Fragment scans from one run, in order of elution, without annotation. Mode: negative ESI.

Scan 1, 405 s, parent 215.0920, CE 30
peak_list = [
    (59.0125,4),
    (77.9562,3),
    (87.0075,10),
    (94.8561,3),
    (102.0291,3),
    (111.0796,4),
    (120.8956,3),
    (125.0961,21),
    (125.8719,5),
    (127.0752,8),
    (144.9904,5),
    (153.0911,11),
    (157.8622,7),
    (159.8581,3),
    (171.1024,100),
    (172.1046,6),
    (215.0930,87)
]

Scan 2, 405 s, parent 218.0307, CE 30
peak_list = [
    (68.9943,2),
    (71.0992,2),
    (72.9916,1),
    (86.0085,3),
    (87.0052,5),
    (112.9837,6),
    (114.0910,2),
    (127.8683,1),
    (130.0860,5),
    (131.0123,2),
    (142.0857,7),
    (144.1019,10),
    (156.1011,1),
    (159.8581,2),
    (172.0275,1),
    (173.0249,2),
    (174.1137,1),
    (188.0908,23),
    (199.0224,1),
    (200.0195,2),
    (201.0159,1),
    (218.0311,100)
]

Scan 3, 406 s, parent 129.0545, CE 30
peak_list = [
    (51.0978,61),
    (67.1560,60),
    (71.5167,100)
]

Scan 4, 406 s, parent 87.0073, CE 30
peak_list = [
    (72.9379,21),
    (87.0073,100)
]

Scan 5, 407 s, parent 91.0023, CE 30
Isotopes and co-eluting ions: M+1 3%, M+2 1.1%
peak_list = [
    (52.1764,80),
    (55.8418,100),
    (72.5090,84)
]

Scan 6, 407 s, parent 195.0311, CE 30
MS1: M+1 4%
peak_list = [
    (61.0087,12),
    (89.0034,35),
    (92.9276,20),
    (116.9994,13),
    (119.0153,5),
    (130.9910,68),
    (149.9808,3),
    (151.0387,4),
    (154.9915,8),
    (160.8404,100),
    (165.8919,7),
    (174.9974,6),
    (184.8117,3),
    (190.9991,12),
    (193.0154,13),
    (195.0302,10)
]

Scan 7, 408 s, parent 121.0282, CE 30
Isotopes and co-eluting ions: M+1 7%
peak_list = [
    (54.9858,3),
    (109.0340,3),
    (112.9530,3),
    (121.0281,100)
]

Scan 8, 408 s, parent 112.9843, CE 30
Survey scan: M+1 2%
peak_list = [
    (68.9943,100),
    (112.9838,5)
]

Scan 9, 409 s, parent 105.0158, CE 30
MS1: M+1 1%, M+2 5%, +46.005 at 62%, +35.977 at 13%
peak_list = [
    (66.0054,88),
    (78.6489,100),
    (98.9622,97)
]

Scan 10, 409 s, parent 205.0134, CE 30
peak_list = [
    (130.0167,11),
    (131.0123,22),
    (158.0109,40),
    (159.0084,100),
    (161.0224,3),
    (164.9957,3),
    (175.0194,4),
    (205.0132,3)
]

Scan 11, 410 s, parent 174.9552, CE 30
peak_list = [
    (100.0078,3),
    (101.0036,5),
    (118.9649,9),
    (146.9594,100),
    (154.9915,2),
    (160.9759,3),
    (174.9558,13)
]

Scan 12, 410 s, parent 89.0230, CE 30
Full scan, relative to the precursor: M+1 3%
peak_list = [
    (55.9337,2),
    (59.0125,3),
    (60.9915,3),
    (71.0123,3),
    (89.0233,100)
]

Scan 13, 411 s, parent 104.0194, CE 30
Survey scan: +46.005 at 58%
peak_list = [
    (51.1619,90),
    (75.6312,100),
    (102.0310,92)
]

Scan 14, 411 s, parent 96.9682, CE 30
peak_list = [
    (78.9575,100),
    (79.9556,6)
]

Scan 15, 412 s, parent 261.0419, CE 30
peak_list = [
    (129.0199,24),
    (130.0167,100),
    (131.0124,59),
    (217.0329,15),
    (218.0312,26),
    (219.0269,3),
    (243.0304,9),
    (244.0294,8),
    (261.0440,9)
]

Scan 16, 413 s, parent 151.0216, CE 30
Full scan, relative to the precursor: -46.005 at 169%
peak_list = [
    (58.0748,4),
    (80.0792,4),
    (92.9276,5),
    (104.0199,25),
    (105.0158,100),
    (107.0487,8),
    (113.1057,4),
    (120.1614,4),
    (130.9924,12)
]

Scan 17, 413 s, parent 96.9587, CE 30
peak_list = [
    (78.9575,68),
    (79.9557,4),
    (96.9584,100)
]

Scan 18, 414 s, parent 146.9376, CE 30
peak_list = [
    (60.2946,32),
    (71.2251,92),
    (79.5039,32),
    (102.9472,100),
    (103.9201,47),
    (138.4878,33)
]

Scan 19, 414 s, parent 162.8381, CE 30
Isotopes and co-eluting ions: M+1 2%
peak_list = [
    (101.0036,3),
    (118.0288,2),
    (118.9918,16),
    (131.0123,2),
    (133.0295,2),
    (142.9911,5),
    (147.0438,2),
    (162.8380,100)
]

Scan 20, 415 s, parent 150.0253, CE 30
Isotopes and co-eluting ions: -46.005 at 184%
peak_list = [
    (60.0475,5),
    (63.9814,5),
    (87.9778,5),
    (104.0194,48),
    (105.0158,100),
    (112.9086,5),
    (130.0153,6),
    (130.9924,15),
    (136.1753,5)
]

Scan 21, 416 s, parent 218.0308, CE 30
peak_list = [
    (68.9943,3),
    (86.0085,2),
    (87.0052,15),
    (100.1065,2),
    (112.9840,16),
    (130.0167,3),
    (131.0123,4),
    (135.0057,2),
    (144.1331,2),
    (173.0249,8),
    (174.0217,10),
    (190.0164,2),
    (201.0159,3),
    (218.0312,100)
]

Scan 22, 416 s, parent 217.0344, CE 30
peak_list = [
    (60.9238,1),
    (68.9943,2),
    (86.0085,7),
    (87.0052,5),
    (112.9837,4),
    (127.8697,1),
    (130.0153,2),
    (153.0157,1),
    (159.8600,2),
    (172.0275,3),
    (197.0033,1),
    (199.0224,2),
    (200.0195,3),
    (217.0329,100)
]

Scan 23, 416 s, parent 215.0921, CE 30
peak_list = [
    (59.0125,3),
    (73.0283,3),
    (87.0075,6),
    (111.0807,3),
    (125.0960,19),
    (125.8719,4),
    (127.0752,8),
    (144.9921,5),
    (153.0910,23),
    (157.8622,6),
    (171.1026,85),
    (172.1046,7),
    (174.9996,3),
    (194.9863,3),
    (197.0820,4),
    (215.0930,100)
]

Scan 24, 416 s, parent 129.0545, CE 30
peak_list = [
    (59.4531,44),
    (63.2380,46),
    (69.8690,39),
    (71.5190,100),
    (77.2256,40),
    (85.0281,44),
    (97.9898,49),
    (115.5780,44)
]

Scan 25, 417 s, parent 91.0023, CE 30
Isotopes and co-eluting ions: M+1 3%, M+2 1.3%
peak_list = [
    (66.6649,86),
    (67.7217,100)
]

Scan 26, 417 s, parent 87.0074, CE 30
peak_list = [
    (64.7524,24),
    (71.3209,49),
    (81.1329,23),
    (87.0075,100)
]

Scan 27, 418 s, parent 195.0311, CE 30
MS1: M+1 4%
peak_list = [
    (61.0087,17),
    (89.0034,31),
    (92.9276,25),
    (107.0487,5),
    (116.9982,13),
    (130.9912,91),
    (149.9826,6),
    (151.0387,7),
    (154.9915,8),
    (160.8404,100),
    (165.8919,6),
    (170.0439,6),
    (174.1485,5),
    (174.9974,8),
    (177.0150,5),
    (190.9991,17),
    (193.0154,14),
    (195.0302,16)
]

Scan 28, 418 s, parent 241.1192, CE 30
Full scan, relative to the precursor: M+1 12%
peak_list = [
    (72.9361,4),
    (78.9574,5),
    (82.0281,5),
    (99.9253,3),
    (111.0441,3),
    (126.0918,4),
    (128.0345,3),
    (130.0856,7),
    (137.0005,6),
    (141.1011,4),
    (150.9138,5),
    (153.0911,4),
    (157.0080,17),
    (177.0128,4),
    (180.9900,4),
    (196.9823,4),
    (197.1294,100),
    (198.1332,7),
    (220.9831,5),
    (241.1203,74)
]

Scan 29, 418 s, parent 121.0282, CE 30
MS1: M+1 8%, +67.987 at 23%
peak_list = [
    (71.7635,5),
    (98.8875,3),
    (99.9945,4),
    (121.0283,100)
]

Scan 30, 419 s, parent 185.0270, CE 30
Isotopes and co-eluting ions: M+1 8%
peak_list = [
    (59.0129,2),
    (138.8906,2),
    (140.9661,2),
    (141.0916,4),
    (141.8673,3),
    (167.9084,2),
    (185.0264,100)
]

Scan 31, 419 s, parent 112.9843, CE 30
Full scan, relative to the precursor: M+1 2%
peak_list = [
    (68.9943,100),
    (112.9838,5)
]

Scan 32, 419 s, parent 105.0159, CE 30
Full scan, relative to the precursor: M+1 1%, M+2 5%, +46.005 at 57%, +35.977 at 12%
peak_list = [
    (58.9498,72),
    (72.9367,100)
]

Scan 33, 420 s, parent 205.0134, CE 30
peak_list = [
    (120.9903,2),
    (125.8719,2),
    (130.0166,12),
    (131.0123,18),
    (158.0109,38),
    (159.0083,100),
    (161.0243,3),
    (164.9957,4),
    (175.0191,5),
    (205.0132,2)
]

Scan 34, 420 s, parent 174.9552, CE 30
peak_list = [
    (100.0078,3),
    (101.0036,4),
    (118.9644,7),
    (146.9609,100),
    (154.9915,3),
    (160.9759,4),
    (174.9556,12)
]

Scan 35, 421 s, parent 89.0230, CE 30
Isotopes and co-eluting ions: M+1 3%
peak_list = [
    (59.0125,3),
    (60.9915,4),
    (71.0123,4),
    (89.0233,100)
]

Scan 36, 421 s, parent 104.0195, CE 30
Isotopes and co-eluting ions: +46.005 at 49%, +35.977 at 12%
peak_list = [
    (53.3853,95),
    (54.2583,93),
    (55.3601,93),
    (67.8313,100),
    (72.3255,96),
    (78.2876,97),
    (78.9188,92),
    (91.3290,98)
]

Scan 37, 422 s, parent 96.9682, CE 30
peak_list = [
    (78.9574,100),
    (79.9557,7)
]

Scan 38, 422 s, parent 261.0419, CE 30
peak_list = [
    (129.0198,23),
    (130.0166,100),
    (131.0123,59),
    (217.0328,16),
    (218.0311,27),
    (219.0268,4),
    (243.0305,10),
    (244.0289,10),
    (261.0435,12)
]

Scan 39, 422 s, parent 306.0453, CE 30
peak_list = [
    (130.0167,12),
    (131.0123,15),
    (139.1005,6),
    (152.9960,7),
    (166.0522,6),
    (173.0270,14),
    (174.0242,78),
    (175.0191,100),
    (243.0309,6),
    (244.0294,14),
    (262.0387,10),
    (287.0396,20),
    (288.0343,55),
    (289.0334,17)
]

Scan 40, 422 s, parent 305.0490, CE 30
peak_list = [
    (64.0587,5),
    (80.0229,6),
    (125.9496,6),
    (130.0167,15),
    (131.0123,11),
    (172.0318,7),
    (173.0271,37),
    (174.0242,100),
    (175.0195,51),
    (181.8499,6),
    (243.0309,9),
    (261.0438,8),
    (262.0387,14),
    (286.0413,12),
    (287.0394,45),
    (288.0317,33)
]

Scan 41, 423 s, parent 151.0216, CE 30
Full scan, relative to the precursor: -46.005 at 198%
peak_list = [
    (92.9276,5),
    (104.0196,19),
    (105.0158,100),
    (122.9514,5),
    (130.9924,16),
    (142.1498,4)
]

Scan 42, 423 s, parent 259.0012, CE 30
peak_list = [
    (54.9800,9),
    (55.9671,9),
    (72.9384,11),
    (87.0075,8),
    (102.9472,15),
    (128.0235,26),
    (129.0200,100),
    (130.0165,90),
    (131.0123,10),
    (141.1854,10),
    (146.9375,42),
    (154.9918,68),
    (174.9975,97),
    (195.0044,23),
    (215.0930,8),
    (216.0386,37),
    (217.0330,25),
    (242.0349,20)
]

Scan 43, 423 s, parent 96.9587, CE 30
peak_list = [
    (78.9575,71),
    (79.9556,4),
    (96.9584,100)
]

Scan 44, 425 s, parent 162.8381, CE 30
peak_list = [
    (52.9207,2),
    (92.9939,2),
    (101.0036,2),
    (103.0196,2),
    (118.9908,15),
    (131.0123,2),
    (142.9911,7),
    (162.8380,100)
]

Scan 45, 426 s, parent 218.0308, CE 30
peak_list = [
    (68.9943,2),
    (71.0981,1),
    (86.0085,2),
    (87.0051,6),
    (112.9838,6),
    (130.0153,1),
    (131.0123,2),
    (135.0057,1),
    (159.8600,1),
    (170.9858,1),
    (172.0275,1),
    (173.0249,2),
    (175.0172,1),
    (190.9891,1),
    (198.9825,1),
    (200.0195,2),
    (218.0311,100)
]

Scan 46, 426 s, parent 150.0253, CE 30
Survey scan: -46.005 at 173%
peak_list = [
    (58.9936,7),
    (68.9943,5),
    (92.9276,7),
    (104.0195,76),
    (105.0157,100),
    (111.9340,5),
    (122.9514,8),
    (130.0153,6),
    (130.9910,10)
]

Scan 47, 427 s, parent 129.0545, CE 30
peak_list = [
    (50.6709,48),
    (57.1852,52),
    (57.7280,46),
    (58.4265,46),
    (71.1157,100),
    (79.8351,47),
    (97.7217,53),
    (125.5857,47)
]

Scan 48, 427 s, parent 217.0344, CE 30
peak_list = [
    (68.9943,3),
    (84.0615,1),
    (86.0091,7),
    (87.0052,5),
    (112.9837,4),
    (127.8684,2),
    (129.0546,2),
    (130.0167,2),
    (131.0123,2),
    (137.0598,1),
    (152.9960,3),
    (159.8581,3),
    (172.0275,2),
    (186.8250,1),
    (200.0222,3),
    (217.0329,100)
]

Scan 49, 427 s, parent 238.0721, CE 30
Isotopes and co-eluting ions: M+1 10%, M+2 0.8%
peak_list = [
    (59.0125,13),
    (71.0123,4),
    (89.0232,24),
    (91.0382,100),
    (92.0418,3),
    (120.0440,57),
    (121.0483,3),
    (130.9910,2),
    (146.9846,3),
    (151.1109,2)
]

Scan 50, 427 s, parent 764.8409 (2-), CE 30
peak_list = [
    (114.0182,13),
    (131.0448,23),
    (198.0883,23),
    (209.0939,29),
    (380.1594,69),
    (451.1994,10),
    (477.1768,34),
    (495.1813,100),
    (496.1836,23),
    (616.3301,74),
    (617.3338,19),
    (746.8398,18),
    (747.3218,11),
    (755.8424,10),
    (826.4186,10),
    (844.4426,33),
    (845.4439,9),
    (980.4601,10),
    (981.4509,10),
    (998.4697,77),
    (999.4855,33),
    (1016.4868,27)
]

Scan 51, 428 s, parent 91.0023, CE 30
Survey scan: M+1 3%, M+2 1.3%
peak_list = [
    (59.1978,64),
    (61.3760,53),
    (64.1376,54),
    (72.6656,100)
]

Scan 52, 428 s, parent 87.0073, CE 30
peak_list = [
    (55.0744,40),
    (56.0653,45),
    (67.4934,35),
    (69.6231,38),
    (71.7191,46),
    (87.0075,100)
]

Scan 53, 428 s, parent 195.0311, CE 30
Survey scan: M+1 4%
peak_list = [
    (61.0087,11),
    (89.0039,38),
    (92.9275,25),
    (98.0672,5),
    (107.0497,7),
    (116.9994,21),
    (119.0140,6),
    (126.9978,4),
    (130.9911,92),
    (148.9168,6),
    (151.0387,7),
    (154.9915,13),
    (160.8403,100),
    (164.8351,5),
    (165.8919,7),
    (174.9996,9),
    (178.1711,6),
    (190.9991,9),
    (193.0154,19),
    (195.0302,18)
]

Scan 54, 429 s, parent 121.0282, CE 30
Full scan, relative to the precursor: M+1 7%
peak_list = [
    (53.2313,4),
    (71.7663,5),
    (75.9604,3),
    (98.5646,4),
    (121.0281,100)
]

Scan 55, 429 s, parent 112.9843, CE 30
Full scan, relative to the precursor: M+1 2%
peak_list = [
    (68.9944,100),
    (112.9837,5)
]

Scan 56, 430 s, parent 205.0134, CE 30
peak_list = [
    (130.0168,10),
    (131.0123,20),
    (157.8622,3),
    (158.0110,40),
    (159.0083,100),
    (161.0243,2),
    (164.9957,3),
    (175.0194,4),
    (205.0132,3)
]

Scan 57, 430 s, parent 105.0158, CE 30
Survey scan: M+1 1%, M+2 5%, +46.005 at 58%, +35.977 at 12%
peak_list = [
    (72.9916,100),
    (79.8750,92),
    (100.1208,82),
    (105.0169,92)
]

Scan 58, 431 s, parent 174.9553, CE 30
peak_list = [
    (100.0068,2),
    (101.0036,4),
    (118.9647,10),
    (146.9609,100),
    (154.9915,4),
    (160.9759,3),
    (174.9554,13)
]

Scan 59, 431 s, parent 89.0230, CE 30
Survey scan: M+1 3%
peak_list = [
    (59.0125,2),
    (59.9951,2),
    (71.0123,4),
    (89.0233,100)
]

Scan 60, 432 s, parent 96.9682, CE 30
peak_list = [
    (78.9575,100),
    (79.9557,5)
]

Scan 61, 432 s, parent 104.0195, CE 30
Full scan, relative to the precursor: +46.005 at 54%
peak_list = [
    (51.8562,75),
    (71.9518,100),
    (72.9916,89),
    (92.7731,67)
]

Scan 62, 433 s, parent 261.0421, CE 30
peak_list = [
    (129.0199,26),
    (130.0167,100),
    (131.0123,58),
    (216.0386,2),
    (217.0358,18),
    (218.0309,26),
    (219.0269,3),
    (243.0307,12),
    (244.0294,9),
    (261.0434,11)
]

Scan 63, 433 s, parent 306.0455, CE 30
peak_list = [
    (93.8693,7),
    (130.0858,59),
    (131.0123,19),
    (173.0270,11),
    (174.0223,98),
    (175.0194,100),
    (183.1501,12),
    (186.1125,13),
    (209.1309,9),
    (227.1414,77),
    (228.1413,11),
    (244.0294,12),
    (262.0387,18),
    (263.0353,14),
    (287.0406,32),
    (288.0339,63),
    (289.0334,26)
]

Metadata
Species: Homo sapiens
Acquired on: Agilent 6545 QTOF
This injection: material: breast cancer cells; genotype: KDM2B knockdown (shKDM2B); extract: 80% methanol; strain: MDA-MB-231; chromatography: Reversed phase; Agilent InfityLab Poroshell 120 SB-C18 (100 x 2.1mm, 2.7um)
Data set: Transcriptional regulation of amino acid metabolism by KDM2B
